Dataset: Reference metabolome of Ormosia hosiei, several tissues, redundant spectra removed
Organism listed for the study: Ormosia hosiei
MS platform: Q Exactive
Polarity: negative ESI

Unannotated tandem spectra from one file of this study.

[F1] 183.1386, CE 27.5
MZ=183.1387|INT=999
MZ=168.0059|INT=18
MZ=59.0127|INT=10
MZ=157.0511|INT=10
MZ=124.0157|INT=9
MZ=156.0564|INT=7
MZ=139.1121|INT=5
MZ=152.9825|INT=5

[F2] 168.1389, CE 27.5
MZ=58.0286|INT=999
MZ=168.1388|INT=108
MZ=125.0235|INT=30
MZ=59.0320|INT=16
MZ=153.0143|INT=10
MZ=153.9902|INT=10

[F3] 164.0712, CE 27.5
MZ=147.0446|INT=999
MZ=164.0712|INT=501
MZ=72.0080|INT=371
MZ=121.0285|INT=84
MZ=150.0315|INT=79
MZ=87.0078|INT=78
MZ=148.0479|INT=74
MZ=105.0184|INT=70
MZ=71.0127|INT=44
MZ=89.0232|INT=35

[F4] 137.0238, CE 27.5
MZ=93.0336|INT=999
MZ=137.0238|INT=228
MZ=94.0369|INT=58

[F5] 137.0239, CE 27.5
MZ=93.0336|INT=999
MZ=137.0237|INT=244
MZ=94.0369|INT=58
MZ=108.0209|INT=16

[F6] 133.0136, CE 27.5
MZ=115.0028|INT=999
MZ=71.0127|INT=621
MZ=133.0135|INT=283
MZ=72.9920|INT=140
MZ=89.0234|INT=74
MZ=116.0062|INT=44
MZ=72.0161|INT=17
MZ=59.0127|INT=13
MZ=87.0078|INT=13

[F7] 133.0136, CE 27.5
MZ=115.0029|INT=999
MZ=71.0127|INT=629
MZ=133.0136|INT=313
MZ=72.9920|INT=143
MZ=89.0234|INT=79
MZ=116.0061|INT=43
MZ=72.0160|INT=18
MZ=59.0127|INT=15
MZ=87.0078|INT=13

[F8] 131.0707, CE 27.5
MZ=85.0648|INT=999
MZ=131.0706|INT=551
MZ=73.0284|INT=155
MZ=65.0133|INT=125
MZ=91.0290|INT=119
MZ=89.0135|INT=112
MZ=71.0127|INT=101
MZ=67.0290|INT=79
MZ=85.0284|INT=75
MZ=87.0441|INT=69

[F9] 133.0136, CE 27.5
MZ=115.0029|INT=999
MZ=71.0127|INT=634
MZ=133.0135|INT=280
MZ=72.9920|INT=138
MZ=89.0233|INT=66
MZ=116.0062|INT=48
MZ=72.0161|INT=21
MZ=59.0126|INT=18
MZ=87.0077|INT=16

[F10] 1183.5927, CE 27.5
MZ=1183.5925|INT=999
MZ=125.0236|INT=103
MZ=85.0284|INT=80
MZ=99.0078|INT=71
MZ=113.0236|INT=53
MZ=87.0077|INT=34
MZ=97.0285|INT=34
MZ=101.0234|INT=33
MZ=131.0342|INT=26
MZ=143.0344|INT=24

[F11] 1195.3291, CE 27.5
MZ=579.1731|INT=999
MZ=151.0031|INT=330
MZ=271.0618|INT=306
MZ=119.0494|INT=106
MZ=580.1765|INT=80
MZ=459.1162|INT=66
MZ=107.0130|INT=63
MZ=615.1479|INT=32
MZ=177.0189|INT=25
MZ=93.0337|INT=18

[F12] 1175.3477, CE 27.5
MZ=595.1680|INT=999
MZ=151.0031|INT=507
MZ=579.1736|INT=247
MZ=135.0445|INT=196
MZ=271.0618|INT=174
MZ=119.0495|INT=136
MZ=287.0562|INT=134
MZ=286.0485|INT=127
MZ=107.0129|INT=109
MZ=596.1705|INT=88

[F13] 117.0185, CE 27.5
MZ=73.0284|INT=999
MZ=117.0186|INT=210
MZ=99.0078|INT=88
MZ=74.0317|INT=26
MZ=59.0126|INT=10

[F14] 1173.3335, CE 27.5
MZ=1173.3318|INT=999
MZ=151.0031|INT=558
MZ=405.0987|INT=395
MZ=107.0129|INT=178
MZ=253.0873|INT=160
MZ=279.0669|INT=108
MZ=150.0316|INT=80
MZ=713.2090|INT=80
MZ=321.0776|INT=66
MZ=285.0412|INT=64

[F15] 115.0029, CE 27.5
MZ=71.0127|INT=999
MZ=59.0126|INT=163
MZ=115.0027|INT=121
MZ=87.0076|INT=70
MZ=71.0489|INT=55
MZ=74.0235|INT=43

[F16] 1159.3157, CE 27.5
MZ=563.1415|INT=999
MZ=595.1667|INT=694
MZ=298.0487|INT=641
MZ=151.0031|INT=313
MZ=285.0406|INT=239
MZ=473.1098|INT=237
MZ=327.0514|INT=204
MZ=135.0445|INT=191
MZ=564.1449|INT=142
MZ=297.0409|INT=140

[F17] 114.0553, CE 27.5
MZ=114.0552|INT=999
MZ=71.0127|INT=408
MZ=59.0127|INT=44
MZ=86.0600|INT=30
MZ=66.0337|INT=17
MZ=87.0076|INT=14
MZ=86.0237|INT=12
MZ=86.0319|INT=11
MZ=71.0491|INT=9
MZ=85.0286|INT=9

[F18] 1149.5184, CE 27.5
MZ=96.9591|INT=999
MZ=79.9563|INT=106
MZ=1051.5509|INT=27

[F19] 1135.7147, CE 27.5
MZ=677.4984|INT=999
MZ=678.5014|INT=146
MZ=101.0235|INT=114
MZ=225.1609|INT=97
MZ=451.3301|INT=87
MZ=83.0491|INT=80
MZ=83.0128|INT=51
MZ=113.0236|INT=51
MZ=161.0450|INT=51
MZ=81.0335|INT=34

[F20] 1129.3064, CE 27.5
MZ=533.1313|INT=999
MZ=595.1676|INT=303
MZ=353.0674|INT=263
MZ=383.0780|INT=233
MZ=151.0031|INT=151
MZ=297.0774|INT=145
MZ=443.0994|INT=130
MZ=534.1346|INT=117
MZ=135.0446|INT=101
MZ=473.1101|INT=91

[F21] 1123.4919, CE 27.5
MZ=481.2581|INT=999
MZ=245.0434|INT=768
MZ=152.9952|INT=711
MZ=78.9579|INT=599
MZ=253.2176|INT=340
MZ=1123.4922|INT=252
MZ=171.0059|INT=205
MZ=482.2618|INT=59
MZ=96.9686|INT=45
MZ=227.0328|INT=32

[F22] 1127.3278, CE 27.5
MZ=547.1469|INT=999
MZ=293.0463|INT=768
MZ=383.0780|INT=373
MZ=311.0569|INT=81
MZ=548.1506|INT=74
MZ=175.0033|INT=51
MZ=117.0337|INT=49
MZ=283.0618|INT=43
MZ=294.0496|INT=41
MZ=579.1733|INT=36

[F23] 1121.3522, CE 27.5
MZ=795.2311|INT=999
MZ=119.0494|INT=217
MZ=675.1730|INT=166
MZ=796.2343|INT=146
MZ=633.1780|INT=108
MZ=151.0031|INT=85
MZ=1121.3508|INT=83
MZ=93.0336|INT=74
MZ=163.0607|INT=71
MZ=483.1096|INT=61

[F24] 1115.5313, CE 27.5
MZ=1115.5322|INT=999
MZ=99.0078|INT=98
MZ=101.0235|INT=86
MZ=85.0284|INT=84
MZ=113.0235|INT=70
MZ=89.0234|INT=52
MZ=87.0077|INT=49
MZ=143.0343|INT=34
MZ=131.0341|INT=33
MZ=83.0127|INT=28

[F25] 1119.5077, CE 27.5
MZ=96.9591|INT=999
MZ=79.9563|INT=98
MZ=1021.5414|INT=16

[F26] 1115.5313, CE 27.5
MZ=1115.5322|INT=999
MZ=99.0078|INT=98
MZ=101.0235|INT=86
MZ=85.0284|INT=84
MZ=113.0235|INT=70
MZ=89.0234|INT=52
MZ=87.0077|INT=49
MZ=143.0343|INT=34
MZ=131.0341|INT=33
MZ=83.0127|INT=28

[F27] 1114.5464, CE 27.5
MZ=1051.5503|INT=999
MZ=1052.5536|INT=209
MZ=85.0284|INT=49
MZ=101.0235|INT=46
MZ=113.0236|INT=43
MZ=99.0078|INT=42
MZ=125.0237|INT=37
MZ=87.0077|INT=31
MZ=143.0344|INT=25
MZ=97.0285|INT=24

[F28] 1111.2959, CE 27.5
MZ=533.1309|INT=999
MZ=353.0672|INT=236
MZ=383.0779|INT=211
MZ=443.0991|INT=110
MZ=293.0462|INT=104
MZ=297.0772|INT=103
MZ=577.1572|INT=91
MZ=534.1344|INT=89
MZ=473.1096|INT=67
MZ=413.0887|INT=65

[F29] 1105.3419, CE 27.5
MZ=1015.3115|INT=999
MZ=1105.3405|INT=544
MZ=439.1406|INT=366
MZ=1016.3141|INT=197
MZ=395.1147|INT=189
MZ=601.1930|INT=183
MZ=423.1086|INT=167
MZ=409.1300|INT=163
MZ=1087.3308|INT=135
MZ=408.1227|INT=133

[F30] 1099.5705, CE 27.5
MZ=1099.5717|INT=999
MZ=1009.5405|INT=424
MZ=101.0235|INT=104
MZ=85.0285|INT=99
MZ=99.0078|INT=80
MZ=113.0236|INT=77
MZ=89.0234|INT=65
MZ=1010.5428|INT=65
MZ=87.0078|INT=54
MZ=143.0343|INT=37

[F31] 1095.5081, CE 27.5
MZ=96.9591|INT=999
MZ=79.9563|INT=91
MZ=997.5399|INT=28

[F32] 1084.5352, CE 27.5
MZ=1021.5399|INT=999
MZ=1022.5422|INT=233
MZ=125.0237|INT=76
MZ=85.0284|INT=75
MZ=99.0078|INT=55
MZ=113.0236|INT=47
MZ=75.0076|INT=44
MZ=97.0285|INT=42
MZ=131.0343|INT=31
MZ=87.0077|INT=28

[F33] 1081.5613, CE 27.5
MZ=1049.5349|INT=999
MZ=1050.5376|INT=169
MZ=95.0128|INT=82
MZ=123.0080|INT=80
MZ=99.0078|INT=78
MZ=85.0284|INT=70
MZ=113.0236|INT=51
MZ=101.0235|INT=49
MZ=87.0077|INT=46
MZ=75.0076|INT=45

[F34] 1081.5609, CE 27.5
MZ=1081.5610|INT=999
MZ=85.0284|INT=71
MZ=99.0078|INT=59
MZ=113.0236|INT=58
MZ=101.0235|INT=53
MZ=75.0076|INT=44
MZ=87.0077|INT=39
MZ=89.0234|INT=31
MZ=143.0344|INT=28
MZ=131.0342|INT=24

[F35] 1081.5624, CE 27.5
MZ=1081.5608|INT=999
MZ=85.0284|INT=77
MZ=99.0078|INT=68
MZ=113.0235|INT=59
MZ=101.0234|INT=57
MZ=75.0076|INT=46
MZ=87.0077|INT=42
MZ=143.0344|INT=34
MZ=89.0234|INT=31
MZ=131.0342|INT=29

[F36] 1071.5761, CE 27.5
MZ=1071.5762|INT=999
MZ=85.0284|INT=103
MZ=101.0234|INT=78
MZ=99.0078|INT=74
MZ=113.0235|INT=72
MZ=75.0076|INT=67
MZ=87.0078|INT=51
MZ=143.0343|INT=38
MZ=89.0233|INT=32
MZ=131.0343|INT=30

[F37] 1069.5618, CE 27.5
MZ=1069.5610|INT=999
MZ=85.0284|INT=93
MZ=99.0078|INT=71
MZ=101.0235|INT=66
MZ=113.0236|INT=58
MZ=75.0076|INT=55
MZ=87.0077|INT=54
MZ=143.0345|INT=45
MZ=89.0234|INT=40
MZ=1051.5491|INT=38

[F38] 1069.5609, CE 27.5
MZ=1069.5610|INT=999
MZ=979.5292|INT=424
MZ=85.0272|INT=152
MZ=99.0064|INT=104
MZ=113.0220|INT=79
MZ=75.0065|INT=75
MZ=980.5345|INT=72
MZ=101.0220|INT=69
MZ=87.0065|INT=61
MZ=131.0325|INT=60

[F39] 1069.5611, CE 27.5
MZ=1051.5502|INT=999
MZ=1052.5533|INT=235
MZ=123.0080|INT=188
MZ=95.0128|INT=146
MZ=85.0284|INT=101
MZ=99.0078|INT=88
MZ=75.0076|INT=69
MZ=113.0235|INT=55
MZ=87.0077|INT=42
MZ=131.0342|INT=36

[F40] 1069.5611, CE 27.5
MZ=1069.5610|INT=999
MZ=85.0284|INT=98
MZ=99.0078|INT=70
MZ=925.5193|INT=64
MZ=75.0076|INT=59
MZ=113.0236|INT=59
MZ=101.0235|INT=54
MZ=87.0077|INT=51
MZ=85.9999|INT=49
MZ=143.0344|INT=44

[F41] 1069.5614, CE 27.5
MZ=1069.5612|INT=999
MZ=925.5189|INT=207
MZ=99.0442|INT=105
MZ=85.0284|INT=101
MZ=113.0235|INT=74
MZ=99.0078|INT=73
MZ=101.0235|INT=62
MZ=75.0076|INT=58
MZ=87.0077|INT=57
MZ=143.0343|INT=45

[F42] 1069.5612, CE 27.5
MZ=1051.5503|INT=999
MZ=1052.5533|INT=198
MZ=123.0080|INT=150
MZ=95.0128|INT=131
MZ=85.0284|INT=102
MZ=99.0078|INT=84
MZ=75.0076|INT=68
MZ=113.0235|INT=58
MZ=87.0078|INT=48
MZ=1069.5658|INT=39

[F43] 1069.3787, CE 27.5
MZ=595.1673|INT=999
MZ=151.0031|INT=594
MZ=135.0444|INT=370
MZ=107.0129|INT=112
MZ=459.1153|INT=110
MZ=596.1709|INT=95
MZ=285.0400|INT=65
MZ=594.1555|INT=56
MZ=593.1517|INT=47
MZ=235.0248|INT=42

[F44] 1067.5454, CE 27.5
MZ=1049.5349|INT=999
MZ=1050.5378|INT=224
MZ=99.0078|INT=97
MZ=85.0284|INT=85
MZ=95.0129|INT=85
MZ=123.0080|INT=85
MZ=113.0236|INT=80
MZ=101.0235|INT=68
MZ=75.0076|INT=57
MZ=87.0077|INT=50

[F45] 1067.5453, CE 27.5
MZ=1067.5450|INT=999
MZ=85.0284|INT=136
MZ=1049.5345|INT=101
MZ=113.0236|INT=88
MZ=99.0078|INT=84
MZ=75.0076|INT=68
MZ=101.0235|INT=60
MZ=87.0077|INT=58
MZ=125.0237|INT=40
MZ=89.0234|INT=36

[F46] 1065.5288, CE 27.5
MZ=1065.5303|INT=999
MZ=85.0284|INT=105
MZ=125.0237|INT=91
MZ=99.0078|INT=78
MZ=101.0235|INT=77
MZ=113.0236|INT=67
MZ=75.0076|INT=62
MZ=87.0077|INT=61
MZ=97.0285|INT=43
MZ=143.0344|INT=41

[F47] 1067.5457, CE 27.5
MZ=1067.5450|INT=999
MZ=1007.5247|INT=234
MZ=85.0284|INT=138
MZ=99.0078|INT=97
MZ=75.0076|INT=74
MZ=113.0236|INT=69
MZ=129.0186|INT=60
MZ=87.0077|INT=55
MZ=131.0342|INT=50
MZ=1008.5263|INT=36

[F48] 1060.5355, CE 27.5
MZ=997.5398|INT=999
MZ=998.5431|INT=207
MZ=85.0284|INT=82
MZ=99.0078|INT=66
MZ=113.0235|INT=52
MZ=75.0076|INT=42
MZ=87.0077|INT=27
MZ=131.0342|INT=27
MZ=143.0343|INT=20
MZ=101.0235|INT=19

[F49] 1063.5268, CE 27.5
MZ=1027.5503|INT=999
MZ=1028.5530|INT=206
MZ=85.0284|INT=78
MZ=101.0234|INT=65
MZ=99.0078|INT=64
MZ=113.0236|INT=63
MZ=75.0076|INT=43
MZ=87.0077|INT=35
MZ=143.0344|INT=35
MZ=89.0234|INT=28

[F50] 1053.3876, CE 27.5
MZ=579.1732|INT=999
MZ=429.2137|INT=471
MZ=151.0031|INT=441
MZ=271.0618|INT=338
MZ=119.0494|INT=163
MZ=101.0235|INT=135
MZ=387.2034|INT=131
MZ=580.1760|INT=126
MZ=107.0130|INT=94
MZ=113.0236|INT=74

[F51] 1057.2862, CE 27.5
MZ=125.0237|INT=999
MZ=479.1204|INT=865
MZ=83.0128|INT=77
MZ=191.0346|INT=71
MZ=269.0460|INT=52
MZ=176.0111|INT=49
MZ=480.1235|INT=49
MZ=577.1572|INT=31
MZ=81.0335|INT=22
MZ=177.0189|INT=22

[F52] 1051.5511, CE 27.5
MZ=1019.5242|INT=999
MZ=1020.5269|INT=186
MZ=1051.5503|INT=178
MZ=123.0080|INT=139
MZ=95.0128|INT=130
MZ=85.0284|INT=127
MZ=99.0078|INT=127
MZ=75.0076|INT=82
MZ=113.0236|INT=77
MZ=87.0077|INT=53

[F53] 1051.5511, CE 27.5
MZ=1051.5505|INT=999
MZ=85.0284|INT=117
MZ=99.0078|INT=92
MZ=113.0236|INT=76
MZ=75.0076|INT=71
MZ=87.0078|INT=45
MZ=131.0343|INT=41
MZ=73.0284|INT=38
MZ=143.0343|INT=28
MZ=95.0129|INT=27

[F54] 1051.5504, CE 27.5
MZ=1051.5505|INT=999
MZ=85.0284|INT=138
MZ=99.0078|INT=105
MZ=75.0076|INT=86
MZ=113.0236|INT=81
MZ=87.0078|INT=53
MZ=131.0342|INT=48
MZ=73.0284|INT=38
MZ=143.0343|INT=36
MZ=111.0079|INT=34

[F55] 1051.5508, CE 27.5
MZ=1051.5500|INT=999
MZ=85.0284|INT=99
MZ=99.0078|INT=76
MZ=75.0076|INT=69
MZ=101.0234|INT=69
MZ=113.0236|INT=69
MZ=125.0237|INT=49
MZ=87.0077|INT=47
MZ=89.0234|INT=41
MZ=95.0129|INT=36

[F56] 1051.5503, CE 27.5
MZ=1051.5503|INT=999
MZ=85.0284|INT=90
MZ=99.0078|INT=75
MZ=113.0235|INT=63
MZ=125.0237|INT=61
MZ=75.0076|INT=60
MZ=101.0235|INT=59
MZ=87.0077|INT=51
MZ=97.0285|INT=46
MZ=73.0284|INT=42

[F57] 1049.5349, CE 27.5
MZ=1049.5353|INT=999
MZ=99.0078|INT=111
MZ=123.0080|INT=107
MZ=95.0128|INT=103
MZ=85.0284|INT=96
MZ=113.0236|INT=68
MZ=75.0076|INT=67
MZ=101.0235|INT=65
MZ=87.0077|INT=57
MZ=143.0344|INT=36

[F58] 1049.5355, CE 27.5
MZ=1049.5352|INT=999
MZ=99.0078|INT=84
MZ=123.0080|INT=84
MZ=95.0128|INT=82
MZ=85.0284|INT=79
MZ=113.0236|INT=54
MZ=101.0234|INT=51
MZ=75.0076|INT=50
MZ=87.0077|INT=48
MZ=143.0344|INT=32

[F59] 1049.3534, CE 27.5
MZ=293.0462|INT=999
MZ=577.1572|INT=976
MZ=427.1980|INT=257
MZ=153.0915|INT=243
MZ=413.0886|INT=203
MZ=223.1340|INT=112
MZ=311.0568|INT=110
MZ=367.1768|INT=105
MZ=205.1233|INT=101
MZ=578.1606|INT=99

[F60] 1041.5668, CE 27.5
MZ=1041.5659|INT=999
MZ=85.0284|INT=183
MZ=113.0235|INT=110
MZ=99.0078|INT=104
MZ=75.0076|INT=100
MZ=73.0284|INT=78
MZ=837.4664|INT=78
MZ=87.0077|INT=57
MZ=131.0342|INT=51
MZ=101.0235|INT=43

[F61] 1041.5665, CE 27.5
MZ=1041.5665|INT=999
MZ=85.0285|INT=101
MZ=101.0234|INT=72
MZ=75.0076|INT=70
MZ=99.0078|INT=69
MZ=113.0236|INT=62
MZ=87.0078|INT=46
MZ=89.0234|INT=42
MZ=143.0343|INT=37
MZ=73.0284|INT=35

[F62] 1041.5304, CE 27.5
MZ=1041.5297|INT=999
MZ=85.0284|INT=149
MZ=99.0078|INT=90
MZ=75.0076|INT=82
MZ=113.0235|INT=70
MZ=73.0284|INT=50
MZ=131.0342|INT=50
MZ=87.0077|INT=47
MZ=143.0342|INT=33
MZ=101.0234|INT=29

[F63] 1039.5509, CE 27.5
MZ=1039.5503|INT=999
MZ=85.0284|INT=133
MZ=99.0442|INT=93
MZ=113.0236|INT=85
MZ=895.5073|INT=85
MZ=99.0078|INT=84
MZ=75.0076|INT=74
MZ=101.0234|INT=70
MZ=96.9592|INT=69
MZ=87.0078|INT=67

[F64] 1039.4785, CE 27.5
MZ=995.4874|INT=999
MZ=996.4905|INT=162
MZ=85.0284|INT=153
MZ=99.0078|INT=125
MZ=113.0235|INT=114
MZ=101.0234|INT=105
MZ=75.0076|INT=91
MZ=87.0077|INT=81
MZ=89.0234|INT=72
MZ=73.0283|INT=58

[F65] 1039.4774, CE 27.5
MZ=995.4876|INT=999
MZ=85.0284|INT=164
MZ=996.4911|INT=140
MZ=99.0078|INT=115
MZ=113.0235|INT=111
MZ=75.0076|INT=96
MZ=101.0234|INT=93
MZ=87.0077|INT=76
MZ=73.0283|INT=65
MZ=143.0343|INT=55

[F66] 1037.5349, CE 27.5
MZ=1037.5356|INT=999
MZ=125.0237|INT=157
MZ=85.0284|INT=139
MZ=99.0078|INT=102
MZ=75.0076|INT=95
MZ=113.0236|INT=73
MZ=87.0078|INT=40
MZ=97.0285|INT=39
MZ=73.0284|INT=35
MZ=89.0234|INT=34

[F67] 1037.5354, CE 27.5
MZ=1037.5353|INT=999
MZ=923.5032|INT=586
MZ=99.0078|INT=443
MZ=141.0186|INT=221
MZ=85.0284|INT=204
MZ=113.0236|INT=196
MZ=895.5079|INT=186
MZ=75.0076|INT=118
MZ=924.5065|INT=99
MZ=87.0076|INT=80

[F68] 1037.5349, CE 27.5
MZ=1037.5353|INT=999
MZ=85.0284|INT=133
MZ=99.0078|INT=114
MZ=113.0235|INT=107
MZ=101.0235|INT=89
MZ=131.0342|INT=86
MZ=89.0234|INT=85
MZ=125.0236|INT=69
MZ=75.0076|INT=68
MZ=191.0558|INT=54

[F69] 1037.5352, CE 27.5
MZ=1019.5239|INT=999
MZ=1020.5266|INT=202
MZ=99.0078|INT=133
MZ=85.0284|INT=124
MZ=123.0080|INT=121
MZ=95.0128|INT=107
MZ=75.0076|INT=91
MZ=113.0235|INT=83
MZ=1037.5359|INT=83
MZ=87.0077|INT=50

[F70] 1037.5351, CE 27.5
MZ=1037.5358|INT=999
MZ=923.5033|INT=933
MZ=99.0061|INT=626
MZ=141.0165|INT=367
MZ=113.0216|INT=277
MZ=895.5075|INT=256
MZ=85.0269|INT=242
MZ=924.5049|INT=187
MZ=75.0063|INT=123
MZ=99.0133|INT=89

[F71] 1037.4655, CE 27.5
MZ=96.9592|INT=999
MZ=79.9563|INT=63

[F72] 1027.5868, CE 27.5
MZ=309.2077|INT=999
MZ=397.1357|INT=477
MZ=277.2177|INT=445
MZ=291.1973|INT=222
MZ=71.0127|INT=151
MZ=415.1471|INT=150
MZ=101.0235|INT=123
MZ=89.0235|INT=113
MZ=97.0286|INT=73
MZ=310.2111|INT=65

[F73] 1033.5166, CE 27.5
MZ=997.5397|INT=999
MZ=998.5427|INT=186
MZ=85.0284|INT=134
MZ=99.0078|INT=101
MZ=113.0235|INT=74
MZ=75.0076|INT=71
MZ=73.0284|INT=42
MZ=87.0077|INT=40
MZ=131.0343|INT=40
MZ=143.0344|INT=30

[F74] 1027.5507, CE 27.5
MZ=1027.5513|INT=999
MZ=71.0127|INT=190
MZ=85.0285|INT=134
MZ=99.0078|INT=109
MZ=113.0236|INT=108
MZ=101.0235|INT=89
MZ=75.0076|INT=69
MZ=87.0078|INT=55
MZ=73.0284|INT=47
MZ=89.0234|INT=44

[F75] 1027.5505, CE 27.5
MZ=1027.5504|INT=999
MZ=71.0127|INT=194
MZ=85.0284|INT=129
MZ=99.0077|INT=109
MZ=113.0236|INT=105
MZ=101.0234|INT=84
MZ=75.0076|INT=73
MZ=87.0077|INT=65
MZ=73.0283|INT=55
MZ=83.0127|INT=45

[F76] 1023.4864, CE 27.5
MZ=96.9591|INT=999
MZ=79.9563|INT=61

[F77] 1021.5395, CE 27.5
MZ=1021.5403|INT=999
MZ=125.0237|INT=445
MZ=71.0127|INT=147
MZ=83.0128|INT=131
MZ=85.0284|INT=106
MZ=99.0078|INT=89
MZ=75.0076|INT=85
MZ=96.9592|INT=66
MZ=113.0235|INT=58
MZ=87.0077|INT=53

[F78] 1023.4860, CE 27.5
MZ=96.9591|INT=999
MZ=79.9563|INT=58

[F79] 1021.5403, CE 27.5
MZ=1021.5403|INT=999
MZ=125.0237|INT=459
MZ=83.0128|INT=157
MZ=71.0127|INT=128
MZ=85.0284|INT=99
MZ=75.0077|INT=91
MZ=99.0078|INT=91
MZ=113.0236|INT=54
MZ=87.0077|INT=53
MZ=131.0343|INT=43

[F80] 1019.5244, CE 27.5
MZ=1019.5252|INT=999
MZ=71.0127|INT=172
MZ=85.0285|INT=148
MZ=99.0078|INT=132
MZ=95.0129|INT=110
MZ=75.0077|INT=94
MZ=123.0080|INT=92
MZ=113.0236|INT=78
MZ=87.0078|INT=58
MZ=73.0283|INT=45

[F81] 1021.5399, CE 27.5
MZ=1021.5397|INT=999
MZ=71.0127|INT=199
MZ=85.0284|INT=152
MZ=125.0237|INT=125
MZ=99.0078|INT=111
MZ=75.0076|INT=109
MZ=113.0235|INT=79
MZ=97.0285|INT=72
MZ=87.0077|INT=60
MZ=73.0283|INT=48

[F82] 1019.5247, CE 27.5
MZ=1019.5244|INT=999
MZ=71.0127|INT=163
MZ=95.0128|INT=149
MZ=123.0079|INT=134
MZ=85.0284|INT=128
MZ=99.0078|INT=128
MZ=75.0076|INT=88
MZ=113.0236|INT=73
MZ=87.0077|INT=50
MZ=131.0344|INT=46

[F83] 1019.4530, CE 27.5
MZ=327.2183|INT=999
MZ=594.1605|INT=235
MZ=211.1339|INT=199
MZ=229.1446|INT=138
MZ=691.2258|INT=130
MZ=151.0031|INT=124
MZ=285.0412|INT=83
MZ=328.2219|INT=81
MZ=171.1022|INT=63
MZ=125.0237|INT=42

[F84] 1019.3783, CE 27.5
MZ=151.0031|INT=999
MZ=579.1727|INT=701
MZ=271.0617|INT=602
MZ=975.3883|INT=440
MZ=119.0494|INT=380
MZ=647.1626|INT=359
MZ=107.0129|INT=265
MZ=125.0236|INT=144
MZ=83.0127|INT=100
MZ=177.0187|INT=93

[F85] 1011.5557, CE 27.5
MZ=1011.5557|INT=999
MZ=71.0127|INT=201
MZ=85.0284|INT=166
MZ=99.0078|INT=100
MZ=75.0076|INT=93
MZ=113.0236|INT=67
MZ=87.0077|INT=58
MZ=73.0284|INT=52
MZ=131.0343|INT=49
MZ=143.0344|INT=32

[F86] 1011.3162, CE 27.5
MZ=435.1455|INT=999
MZ=597.1988|INT=150
MZ=436.1490|INT=105
MZ=639.2094|INT=102
MZ=365.1034|INT=84
MZ=364.0955|INT=80
MZ=363.0882|INT=53
MZ=255.0665|INT=43
MZ=125.0237|INT=38
MZ=579.1884|INT=33

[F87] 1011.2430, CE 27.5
MZ=563.1418|INT=999
MZ=353.0674|INT=276
MZ=383.0779|INT=170
MZ=297.0767|INT=130
MZ=327.0517|INT=97
MZ=443.0991|INT=96
MZ=564.1456|INT=85
MZ=447.0942|INT=80
MZ=473.1098|INT=60
MZ=325.0725|INT=48

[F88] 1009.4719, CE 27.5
MZ=96.9591|INT=999
MZ=79.9563|INT=54

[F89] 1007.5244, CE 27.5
MZ=1007.5251|INT=999
MZ=71.0127|INT=248
MZ=85.0285|INT=159
MZ=125.0237|INT=135
MZ=75.0076|INT=101
MZ=99.0078|INT=101
MZ=131.0341|INT=99
MZ=113.0236|INT=92
MZ=97.0286|INT=73
MZ=89.0233|INT=45

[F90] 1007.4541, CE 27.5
MZ=96.9591|INT=999
MZ=79.9562|INT=52
MZ=395.1143|INT=22

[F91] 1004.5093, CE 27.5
MZ=941.5130|INT=999
MZ=942.5157|INT=208
MZ=71.0127|INT=149
MZ=85.0284|INT=89
MZ=101.0235|INT=76
MZ=99.0078|INT=68
MZ=113.0236|INT=60
MZ=75.0077|INT=51
MZ=87.0076|INT=45
MZ=89.0233|INT=39

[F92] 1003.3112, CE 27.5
MZ=1003.3102|INT=999
MZ=427.1404|INT=271
MZ=412.1169|INT=258
MZ=411.1091|INT=126
MZ=313.0721|INT=119
MZ=83.0127|INT=118
MZ=589.1941|INT=117
MZ=325.0724|INT=103
MZ=341.0674|INT=93
MZ=125.0237|INT=92

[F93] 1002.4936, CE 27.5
MZ=939.4979|INT=999
MZ=940.5007|INT=210
MZ=71.0127|INT=152
MZ=85.0284|INT=89
MZ=101.0234|INT=76
MZ=113.0235|INT=70
MZ=99.0078|INT=64
MZ=75.0076|INT=56
MZ=89.0233|INT=44
MZ=143.0344|INT=43

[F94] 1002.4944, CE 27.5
MZ=939.4979|INT=999
MZ=940.5007|INT=194
MZ=71.0127|INT=181
MZ=85.0284|INT=111
MZ=101.0235|INT=95
MZ=113.0236|INT=87
MZ=99.0078|INT=69
MZ=75.0076|INT=62
MZ=73.0283|INT=53
MZ=87.0076|INT=49

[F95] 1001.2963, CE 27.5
MZ=83.0128|INT=999
MZ=425.1252|INT=772
MZ=245.0669|INT=687
MZ=101.0235|INT=347
MZ=125.0237|INT=260
MZ=587.1785|INT=186
MZ=371.0991|INT=148
MZ=71.0127|INT=143
MZ=113.0235|INT=143
MZ=161.0450|INT=130

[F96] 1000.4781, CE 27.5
MZ=937.4825|INT=999
MZ=938.4850|INT=285
MZ=71.0127|INT=151
MZ=85.0284|INT=116
MZ=113.0237|INT=94
MZ=101.0234|INT=87
MZ=99.0078|INT=84
MZ=925.5193|INT=84
MZ=75.0076|INT=63
MZ=926.5226|INT=50

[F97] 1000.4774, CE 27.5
MZ=937.4821|INT=999
MZ=938.4849|INT=213
MZ=71.0127|INT=140
MZ=85.0284|INT=88
MZ=101.0234|INT=73
MZ=99.0078|INT=64
MZ=113.0235|INT=63
MZ=75.0076|INT=53
MZ=89.0234|INT=45
MZ=87.0077|INT=43
